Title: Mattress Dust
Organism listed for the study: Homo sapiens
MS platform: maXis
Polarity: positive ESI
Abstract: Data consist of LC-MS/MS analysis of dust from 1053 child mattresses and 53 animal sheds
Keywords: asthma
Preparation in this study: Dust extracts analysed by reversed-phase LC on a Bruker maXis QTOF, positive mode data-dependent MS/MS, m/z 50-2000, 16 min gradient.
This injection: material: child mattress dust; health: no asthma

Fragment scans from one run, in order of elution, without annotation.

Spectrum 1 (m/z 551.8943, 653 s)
strong (>30%): 133.085 144.079 166.092 177.113 188.104 221.143 333.189 377.214 525.292
medium (5-30%): 289.162 421.241 463.249 515.353 526.285

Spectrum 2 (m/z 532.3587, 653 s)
strong (>30%): 532.359
weak (<5%): 144.077 166.090 177.115 221.143 377.214 395.219 421.262 457.310

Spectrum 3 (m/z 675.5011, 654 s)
strong (>30%): 675.501

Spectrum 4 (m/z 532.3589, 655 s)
strong (>30%): 532.358
weak (<5%): 115.965 117.958 133.086 144.078 166.092 177.115 289.165 377.215 395.218 421.242 525.288 526.298

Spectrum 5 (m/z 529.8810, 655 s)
strong (>30%): 115.966 133.087 144.078 166.091 177.114 188.105 221.137 237.115 333.185 377.216 395.222 481.253 525.288
medium (5-30%): 283.180

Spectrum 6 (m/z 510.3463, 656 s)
strong (>30%): 510.345
weak (<5%): 133.086 144.075 166.091 177.114 178.114 221.141 377.217 437.233 481.260

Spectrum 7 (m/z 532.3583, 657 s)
strong (>30%): 532.358
medium (5-30%): 115.963 395.225
weak (<5%): 144.075 177.113 525.284

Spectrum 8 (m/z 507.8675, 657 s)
strong (>30%): 133.088 144.077 177.113 377.214
medium (5-30%): 333.183 481.260

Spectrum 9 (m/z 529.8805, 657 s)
strong (>30%): 115.965 133.088 237.115 395.221

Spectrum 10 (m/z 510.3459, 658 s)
strong (>30%): 510.345
weak (<5%): 133.085 144.077 177.112 481.261

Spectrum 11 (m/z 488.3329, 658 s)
strong (>30%): 488.333
medium (5-30%): 133.087 144.077

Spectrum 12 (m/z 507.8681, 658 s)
strong (>30%): 177.110 481.263

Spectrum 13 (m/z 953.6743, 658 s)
strong (>30%): 953.674

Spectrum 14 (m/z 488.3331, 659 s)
strong (>30%): 488.331
medium (5-30%): 144.077 481.259
weak (<5%): 177.110

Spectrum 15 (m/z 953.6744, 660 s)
strong (>30%): 953.677
weak (<5%): 177.111

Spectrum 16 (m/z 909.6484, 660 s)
strong (>30%): 909.649

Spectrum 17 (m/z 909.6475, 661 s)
strong (>30%): 909.649

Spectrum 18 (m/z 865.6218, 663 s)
strong (>30%): 865.622
weak (<5%): 865.509

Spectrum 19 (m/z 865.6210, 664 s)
strong (>30%): 865.621
weak (<5%): 177.112

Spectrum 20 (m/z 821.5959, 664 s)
strong (>30%): 821.595
weak (<5%): 819.485

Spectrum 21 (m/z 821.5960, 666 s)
strong (>30%): 821.595
weak (<5%): 821.339 822.023

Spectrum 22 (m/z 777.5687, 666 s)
strong (>30%): 777.570
weak (<5%): 775.562

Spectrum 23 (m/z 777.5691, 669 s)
strong (>30%): 777.568

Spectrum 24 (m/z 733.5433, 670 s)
strong (>30%): 733.542
weak (<5%): 732.796

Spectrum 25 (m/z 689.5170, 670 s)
strong (>30%): 689.517
weak (<5%): 687.501

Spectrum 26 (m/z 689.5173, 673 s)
strong (>30%): 689.517
weak (<5%): 687.497

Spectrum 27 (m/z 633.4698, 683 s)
strong (>30%): 633.470
weak (<5%): 631.439

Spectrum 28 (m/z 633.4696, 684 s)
strong (>30%): 633.469
weak (<5%): 632.408

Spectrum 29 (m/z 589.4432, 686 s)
strong (>30%): 589.444
weak (<5%): 589.900

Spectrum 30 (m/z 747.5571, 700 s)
strong (>30%): 747.557
medium (5-30%): 744.531 745.532
weak (<5%): 745.845

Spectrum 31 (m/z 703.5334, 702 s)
strong (>30%): 703.534
weak (<5%): 247.169 700.500 701.500 701.540

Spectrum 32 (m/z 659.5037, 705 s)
strong (>30%): 659.506
medium (5-30%): 658.502

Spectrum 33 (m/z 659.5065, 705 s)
strong (>30%): 659.505
weak (<5%): 657.491

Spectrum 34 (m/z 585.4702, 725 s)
strong (>30%): 585.471
medium (5-30%): 583.452

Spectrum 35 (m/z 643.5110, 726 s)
strong (>30%): 643.511
medium (5-30%): 283.261 284.267 640.945 641.500 641.595

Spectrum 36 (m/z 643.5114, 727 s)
strong (>30%): 643.510
medium (5-30%): 255.236 283.262 284.265 640.583 641.500

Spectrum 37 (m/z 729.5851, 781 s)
strong (>30%): 729.585
weak (<5%): 727.569

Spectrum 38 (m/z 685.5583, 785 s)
strong (>30%): 685.556
medium (5-30%): 683.540

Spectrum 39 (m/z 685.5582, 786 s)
strong (>30%): 685.559
medium (5-30%): 683.545

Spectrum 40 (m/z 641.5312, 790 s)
strong (>30%): 641.532
medium (5-30%): 283.262 639.518

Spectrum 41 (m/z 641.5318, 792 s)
strong (>30%): 641.533
medium (5-30%): 283.262 639.519
weak (<5%): 311.296

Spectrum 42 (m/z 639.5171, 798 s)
strong (>30%): 639.517
medium (5-30%): 124.087 283.266 311.295

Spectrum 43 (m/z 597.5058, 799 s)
strong (>30%): 597.505
medium (5-30%): 595.487
weak (<5%): 595.432

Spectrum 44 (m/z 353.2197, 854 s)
strong (>30%): 148.087 230.141
medium (5-30%): 124.087 149.089 231.145 254.140 270.058

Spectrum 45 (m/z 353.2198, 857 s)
strong (>30%): 148.087 230.140
medium (5-30%): 124.087 149.089 231.144 254.140
